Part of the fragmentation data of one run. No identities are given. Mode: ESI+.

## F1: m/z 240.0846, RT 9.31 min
ABUNDANT (>50%)	89.0561 142.1609 158.0772 168.0628 172.0956 205.1335 237.1423 240.0874
LESS ABUNDANT (10-50%)	173.0977 174.1088 188.0778 197.0158 199.0975 201.0943 226.1227

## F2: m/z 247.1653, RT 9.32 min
ABUNDANT (>50%)	124.0864 125.0875 130.0824 172.0895 186.1132 230.1225
LESS ABUNDANT (10-50%)	148.0877 178.0795 188.1132 203.0557 204.0172 205.1206 226.0241 230.0532
LOW ABUNDANCE (<10%)	200.8603

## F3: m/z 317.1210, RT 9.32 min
ABUNDANT (>50%)	215.1378 317.1213
LESS ABUNDANT (10-50%)	80.9489 86.0978 175.0309 182.8872 185.0553 186.8909 211.0976 230.1014 247.1158 247.9729 251.0160 259.9550 260.2180 272.1476 273.1325 301.2027 315.1453

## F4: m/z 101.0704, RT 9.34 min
ABUNDANT (>50%)	101.0711
LOW ABUNDANCE (<10%)	90.1230 92.0852

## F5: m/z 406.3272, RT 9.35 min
ABUNDANT (>50%)	406.3249
LESS ABUNDANT (10-50%)	145.1003 155.9682 172.0972 173.0714 184.8875 189.1617 205.1945 242.8431 242.9206 252.8714 302.2835 320.1626 331.2422 340.3099 359.2910 360.3394 362.2970 363.3081 363.3498 365.1256 385.3157

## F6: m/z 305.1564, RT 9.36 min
ABUNDANT (>50%)	305.1597
LESS ABUNDANT (10-50%)	80.9478 163.9082 196.0848
LOW ABUNDANCE (<10%)	91.0560 107.9644 139.0458 170.0844 183.8618 224.0675 235.1624 239.0074 246.0606 247.1033 262.2907 262.9802 263.8353 276.0581 289.1050 302.7159 303.1474

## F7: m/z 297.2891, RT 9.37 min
ABUNDANT (>50%)	130.0642 149.9468 183.0996 184.8880 295.1433 297.2882
LESS ABUNDANT (10-50%)	111.0624 171.0582 172.0973 182.8898 188.0478 196.0736 200.1255 218.1226 250.8805 252.8874 255.1181 258.7224 263.1543 279.1221 279.2018

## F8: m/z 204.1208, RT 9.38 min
ABUNDANT (>50%)	204.1217
LESS ABUNDANT (10-50%)	92.0567 101.0620 144.1010 145.1051 145.9878 160.0922 161.1120 162.9094 164.0864 169.0825 175.0703 176.0978 177.1124 182.0090 186.1035 186.9778

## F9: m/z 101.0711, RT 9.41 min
ABUNDANT (>50%)	101.0719
LESS ABUNDANT (10-50%)	100.0779 101.1048

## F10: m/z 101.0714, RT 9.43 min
ABUNDANT (>50%)	101.0708
LESS ABUNDANT (10-50%)	100.0919

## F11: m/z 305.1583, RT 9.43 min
ABUNDANT (>50%)	305.1585
LESS ABUNDANT (10-50%)	80.9473 101.0749 123.0862 127.0909 165.0508 200.9791 207.1178 303.1453
LOW ABUNDANCE (<10%)	121.0740 138.9032 163.1128 171.0221 184.9015 186.1201 199.0165 219.1696 235.0196 246.0891 261.1301 303.2426

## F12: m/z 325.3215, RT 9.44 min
ABUNDANT (>50%)	325.3220
LESS ABUNDANT (10-50%)	90.9765 125.0995 158.9621 180.0886 187.0054 203.1524 222.1406 224.1215 224.1662 243.8797 257.0562 259.0876 275.0388 279.1625 281.2693 284.0972 284.8249 307.2127 308.1509 323.3517
LOW ABUNDANCE (<10%)	97.0952

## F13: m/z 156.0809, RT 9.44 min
ABUNDANT (>50%)	156.0813
LESS ABUNDANT (10-50%)	114.0323 115.0857

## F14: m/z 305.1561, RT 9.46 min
ABUNDANT (>50%)	305.1571
LESS ABUNDANT (10-50%)	168.1197 174.0880 193.0123 200.1961 203.0870 223.7732 238.1386 243.8577 263.1675 303.1588 303.2492
LOW ABUNDANCE (<10%)	144.9736 149.0062 187.8844 191.9173 286.1818 302.1492

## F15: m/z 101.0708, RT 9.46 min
ABUNDANT (>50%)	101.0704
LESS ABUNDANT (10-50%)	100.0958 101.1090

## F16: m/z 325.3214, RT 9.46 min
ABUNDANT (>50%)	158.9646 325.3215
LESS ABUNDANT (10-50%)	83.0192 90.9732 136.0729 148.0443 172.0974 188.0425 190.9094 200.8718 252.0252 252.1041 269.1094 281.2589 282.1800 297.1075 297.3028 323.1807
LOW ABUNDANCE (<10%)	111.1191 121.1417 144.9257 186.0602

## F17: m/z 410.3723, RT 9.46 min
ABUNDANT (>50%)	82.9468 113.0577 181.0957 210.1197 219.2135 220.2007 222.1730 245.0047 245.1074 247.1442 266.2534 278.9596 339.3465 348.3344 349.1735 349.2255 349.2552 367.3596 377.3191 394.3605 408.3525 410.3714

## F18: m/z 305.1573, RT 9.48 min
ABUNDANT (>50%)	305.1575
LESS ABUNDANT (10-50%)	129.0753 267.1266
LOW ABUNDANCE (<10%)	86.0978 112.0346 140.8994 167.0848 177.0701 186.1116 261.7501 303.1070 303.2143

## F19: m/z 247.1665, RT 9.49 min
ABUNDANT (>50%)	124.0883 172.0994
LESS ABUNDANT (10-50%)	80.9471 110.0777 119.0847 137.9719 148.0538 148.0853 165.1144 172.1364 174.1062 175.1309 178.0530 188.1133 189.1092 200.8632 207.1387 230.1015 230.1648
LOW ABUNDANCE (<10%)	124.1382 124.1670 124.9525

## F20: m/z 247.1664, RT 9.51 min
ABUNDANT (>50%)	124.0846
LESS ABUNDANT (10-50%)	80.9471 87.0406 134.0303 149.0764 153.0866 172.0999 186.1143 189.1180 191.1247 204.1450 206.1469 207.0883 231.1642 247.1681
LOW ABUNDANCE (<10%)	80.9686 186.8473

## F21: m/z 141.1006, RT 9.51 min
ABUNDANT (>50%)	99.1115 100.0758 124.0407 124.0761 141.1020
LESS ABUNDANT (10-50%)	98.0711

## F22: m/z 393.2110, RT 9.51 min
ABUNDANT (>50%)	323.2616 393.2086
LESS ABUNDANT (10-50%)	80.9453 90.9763 117.1378 149.0230 158.9638 166.0686 192.1017 210.0589 226.9554 254.0917 254.1789 278.9029 323.2223 325.9051 326.8174 340.9338 349.3492 391.1990 391.2228 391.2572

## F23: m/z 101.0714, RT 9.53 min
ABUNDANT (>50%)	101.0711
LESS ABUNDANT (10-50%)	100.0479 101.1107

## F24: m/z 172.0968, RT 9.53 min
ABUNDANT (>50%)	172.0932
LESS ABUNDANT (10-50%)	87.0442 88.0756 99.0818 108.0367 112.0514 113.1062 118.0649 148.9284

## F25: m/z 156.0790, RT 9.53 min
ABUNDANT (>50%)	156.0798
LESS ABUNDANT (10-50%)	96.0770 110.0735 123.0088 127.0525 138.8982

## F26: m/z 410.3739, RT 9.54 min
ABUNDANT (>50%)	338.3470 410.3721
LESS ABUNDANT (10-50%)	140.1522 152.1508 185.1310 188.0886 221.1988 239.2103 240.2138 268.1153 278.2326 337.1303 349.2028 351.3387 362.3690 363.3083 365.3499 371.1721 376.3611 377.3182 408.3199 408.3561

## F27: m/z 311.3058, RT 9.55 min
ABUNDANT (>50%)	311.3083
LESS ABUNDANT (10-50%)	124.0851 133.0814 133.9774 155.1798 161.0698 178.1591 184.8892 185.1716 194.1048 220.0177 228.2324 239.1550 241.1052 252.0882 253.1594 255.0356 255.1563 264.2263 268.1512
LOW ABUNDANCE (<10%)	270.8701

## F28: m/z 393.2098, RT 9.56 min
ABUNDANT (>50%)	226.9470 393.2149
LESS ABUNDANT (10-50%)	90.9786 155.1228 158.9658 185.1040 250.1537 255.0515 259.1543 262.8674 266.1786 268.9560 276.1275 292.0807 320.3052 322.2418 323.0509 336.2075 349.3442 354.1880 375.3475 391.1906

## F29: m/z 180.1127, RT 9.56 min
ABUNDANT (>50%)	96.0770 121.0738 124.0828 127.0055 136.0844 138.0676 161.0773 162.1034
LESS ABUNDANT (10-50%)	136.1030 136.1215 137.1022 174.0118

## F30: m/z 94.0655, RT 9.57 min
ABUNDANT (>50%)	94.0669
LESS ABUNDANT (10-50%)	93.0629

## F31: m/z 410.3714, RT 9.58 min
ABUNDANT (>50%)	96.0927 98.0732 99.1175 121.1024 129.0528 155.0511 195.1007 245.2288 268.1221 325.0984 349.3482 376.3221 408.7545 410.3728
LESS ABUNDANT (10-50%)	107.0492 161.1279 189.1647 269.1257 271.1092 285.2106 348.3344 408.1799

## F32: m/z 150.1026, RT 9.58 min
ABUNDANT (>50%)	150.1000
LESS ABUNDANT (10-50%)	82.9450 92.0549 93.0456 95.0683 105.0407 110.0736 122.0933

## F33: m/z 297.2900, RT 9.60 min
ABUNDANT (>50%)	297.2877
LESS ABUNDANT (10-50%)	159.9714 161.0161 162.9933 182.8014 184.8876 199.0641 200.1427 201.1283 211.0401 212.0522 227.0897 238.1325 239.2875 252.8719 268.8486 269.9712 279.1429 295.2701
LOW ABUNDANCE (<10%)	138.9101 250.1791 254.9882

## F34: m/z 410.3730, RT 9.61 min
ABUNDANT (>50%)	410.3714
LESS ABUNDANT (10-50%)	107.9645 109.0996 135.1168 190.8969 206.9902 208.8910 223.1848 244.9270 250.1827 281.1690 300.1378 321.3026 343.2216 349.2405 365.3542 366.4191 368.3784 374.2317 376.3210 382.3250 408.2281

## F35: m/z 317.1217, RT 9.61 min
ABUNDANT (>50%)	80.9490 90.9784 135.0036 148.9412 149.0572 167.0850 175.9160 181.0609 184.8906 192.1158 205.0297 216.7889 236.1058 245.1013 273.1821 315.1659 315.2162
LESS ABUNDANT (10-50%)	82.9450 91.0941 190.9052 297.9855
LOW ABUNDANCE (<10%)	218.8399

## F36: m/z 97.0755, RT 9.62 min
ABUNDANT (>50%)	97.0769
LESS ABUNDANT (10-50%)	96.8308 97.0089

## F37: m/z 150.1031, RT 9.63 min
ABUNDANT (>50%)	150.1009
LESS ABUNDANT (10-50%)	109.0726 109.0871 121.0630 133.0746

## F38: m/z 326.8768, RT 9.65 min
ABUNDANT (>50%)	90.9777 158.9626 270.1573 325.3190
LESS ABUNDANT (10-50%)	97.0774 108.9854 159.9716 172.0948 184.8878 188.1133 189.1127 226.9458 264.2328 264.8667 265.1385 265.2486 283.1493 284.2946 307.0172 323.1189 325.2216 325.3543

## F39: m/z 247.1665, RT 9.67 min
ABUNDANT (>50%)	124.0880
LESS ABUNDANT (10-50%)	80.9469 107.9686 122.0208 163.0896 171.1050 172.0937 172.1521 173.1030 186.1143 187.1111 192.1183 193.0122 204.1224 205.1206 218.0962 218.1168 221.0245 247.1642
LOW ABUNDANCE (<10%)	210.1109

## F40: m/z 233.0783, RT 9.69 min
ABUNDANT (>50%)	130.0915 172.0970 173.0997 233.0776
LESS ABUNDANT (10-50%)	87.0456 174.0749 186.1090 190.0873 190.1120 190.9026 205.1492 206.1357 214.1156
LOW ABUNDANCE (<10%)	193.0399

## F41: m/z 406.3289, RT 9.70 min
ABUNDANT (>50%)	183.1267 202.8689 283.2664 406.3275
LESS ABUNDANT (10-50%)	158.0761 173.0795 179.0892 239.0752 240.0846 240.1277 241.2289 248.1422 251.0036 252.1514 274.1819 279.1157 304.2436 330.0027 373.1362 404.1448 404.2208 404.3287

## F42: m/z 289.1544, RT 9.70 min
ABUNDANT (>50%)	184.1424 190.1010 213.1102 218.1169 219.1797 222.1404 223.0926 229.1947 250.1066 274.0305
LESS ABUNDANT (10-50%)	177.0993 219.0487 231.1130 253.1722 287.1646

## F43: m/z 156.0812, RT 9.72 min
ABUNDANT (>50%)	156.0831
LESS ABUNDANT (10-50%)	101.9442
LOW ABUNDANCE (<10%)	150.1345

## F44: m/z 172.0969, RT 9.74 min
ABUNDANT (>50%)	172.1007
LESS ABUNDANT (10-50%)	87.0423 111.1148 114.0947 128.1058 157.0354

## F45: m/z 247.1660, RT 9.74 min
ABUNDANT (>50%)	124.0873 186.1159
LESS ABUNDANT (10-50%)	107.9624 125.0904 130.0869 137.0766 148.0877 149.0959 162.9881 164.0941 172.0972 184.9012 188.1433 206.8441 208.1042 223.9961 245.1415 247.1658

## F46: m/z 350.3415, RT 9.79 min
ABUNDANT (>50%)	350.3432
LESS ABUNDANT (10-50%)	83.0699 97.1029 111.1190 123.1125 147.1891 151.1178 154.1636 184.1720 199.1762 204.1736 227.2064 233.1698 270.1998 282.1298 289.1761 298.1329 308.3250 311.0926 322.0120 333.2975 335.2896

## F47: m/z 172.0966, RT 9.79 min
ABUNDANT (>50%)	172.0934
LESS ABUNDANT (10-50%)	87.0561 149.0717
LOW ABUNDANCE (<10%)	135.9616

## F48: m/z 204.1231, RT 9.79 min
ABUNDANT (>50%)	204.1260
LESS ABUNDANT (10-50%)	87.0432 88.0776 109.0788 143.1242 145.0717 160.0646 162.0984 162.9044 162.9983 163.1202 176.1137 186.1009 187.0949 202.1163
LOW ABUNDANCE (<10%)	149.9055

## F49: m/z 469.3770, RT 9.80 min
ABUNDANT (>50%)	469.3784
LESS ABUNDANT (10-50%)	287.1772
LOW ABUNDANCE (<10%)	90.9745 104.9714 133.0997 158.9672 206.0870 234.1422 240.0797 260.0865 273.1555 276.8812 300.0479 301.0578 302.9132 321.1846 337.1045 337.9120 348.2933 422.1101 429.2393 457.8126

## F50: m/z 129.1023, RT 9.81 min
ABUNDANT (>50%)	129.1033
LESS ABUNDANT (10-50%)	111.0833

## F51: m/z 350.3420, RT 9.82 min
ABUNDANT (>50%)	350.3422
LESS ABUNDANT (10-50%)	80.9489 90.9809 97.1070 109.0642 119.1107 125.1326 197.1832 212.0838 217.0756 224.2044 224.2461 225.1163 226.9546 275.9590 277.1360 281.2587 292.1555 303.3043 306.3242 321.3121 333.3170

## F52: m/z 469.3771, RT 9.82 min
ABUNDANT (>50%)	469.3770
LESS ABUNDANT (10-50%)	287.1764
LOW ABUNDANCE (<10%)	90.9726 104.9673 113.0978 124.1205 184.8835 224.0676 241.2257 244.1029 255.1024 256.9825 311.1592 314.9901 341.0699 345.2390 353.7916 404.8725 419.3617 429.3878 464.1732 467.5263

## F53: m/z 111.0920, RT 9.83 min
ABUNDANT (>50%)	111.0916
LESS ABUNDANT (10-50%)	100.5119

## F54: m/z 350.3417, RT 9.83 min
ABUNDANT (>50%)	350.3393
LESS ABUNDANT (10-50%)	82.9594 95.0838 111.0834 120.0805 127.8944 140.9703 172.0895 177.1680 191.0946 197.1694 223.8623 226.2095 240.0907 241.0744 263.2383 269.1484 283.1191 305.2396 318.2484 333.3011 334.3146

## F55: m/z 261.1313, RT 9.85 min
ABUNDANT (>50%)	261.1325
LOW ABUNDANCE (<10%)	90.9754 109.1432 123.9413 136.0892 158.9624 170.8011 184.0939 186.1209 203.0984 205.0895 205.2490 216.1570 218.0583 225.1673 225.9556 233.0061 235.1079 249.0264 259.1162 259.1482

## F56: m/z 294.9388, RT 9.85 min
ABUNDANT (>50%)	90.9785
LESS ABUNDANT (10-50%)	141.1239 158.9629 163.9644 172.0941 193.2003 210.1025 226.9510 236.1364 237.0293 240.1495 247.2412 249.1299 250.1194 252.1137 277.2787 293.2205
LOW ABUNDANCE (<10%)	108.0555 293.2988

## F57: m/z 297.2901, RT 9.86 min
ABUNDANT (>50%)	184.8904 252.8783 297.2911
LESS ABUNDANT (10-50%)	90.9791 94.0668 163.0847 167.0491 184.2073 185.1123 200.1286 202.1730 223.1194 231.0437 238.0988 239.0908 254.2840 255.0105 255.2868 257.2537 279.1491 279.2288 281.2591

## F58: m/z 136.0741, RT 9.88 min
ABUNDANT (>50%)	136.0752
LESS ABUNDANT (10-50%)	119.0588 119.0892

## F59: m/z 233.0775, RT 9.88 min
ABUNDANT (>50%)	172.0937
LESS ABUNDANT (10-50%)	87.0414 90.9765 130.0667 151.0323 151.0616 151.0885 167.0568 173.0966 174.0986 175.1205 176.0901 186.8829 188.1026 189.1128 190.1066 190.9052 193.1064 214.9952 231.1413
LOW ABUNDANCE (<10%)	151.9549 205.2234

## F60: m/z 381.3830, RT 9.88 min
ABUNDANT (>50%)	90.9765 101.0589 123.1192 148.9844 177.0121 187.1167 215.1847 216.9265 228.1335 242.9211 250.0565 254.1096 266.9774 292.3054 294.9081 312.9999 319.1821 321.1743 342.9085 364.3138 364.3517 379.3646

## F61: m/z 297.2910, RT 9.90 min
ABUNDANT (>50%)	184.8874 297.2897
LESS ABUNDANT (10-50%)	123.1148 154.0748 158.9649 162.9959 183.1106 183.9159 200.0921 200.1314 224.1124 228.9571 229.1075 238.1203 239.1276 239.2383 241.1518 252.8820 253.8751 269.1715 270.9489 288.2372

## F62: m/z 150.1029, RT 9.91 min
ABUNDANT (>50%)	150.1042
LESS ABUNDANT (10-50%)	82.9432 110.0674 121.0718

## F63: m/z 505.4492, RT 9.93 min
ABUNDANT (>50%)	129.0686 141.1639 184.8905 185.8921 224.0796 252.8773 301.2064 322.8617 365.1375 502.8381 503.3376 503.8283
LESS ABUNDANT (10-50%)	112.0852 129.0979 162.9997 216.9205 226.9502 320.8714 356.1666 388.8484 406.4183 447.9842

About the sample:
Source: Homo sapiens
MS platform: maXis (Bruker Daltonics maXis series)
Preparation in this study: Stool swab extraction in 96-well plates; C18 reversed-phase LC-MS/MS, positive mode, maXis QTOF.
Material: human stool
Project: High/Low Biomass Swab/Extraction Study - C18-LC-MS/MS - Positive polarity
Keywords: HighBiomass, LowBiomass
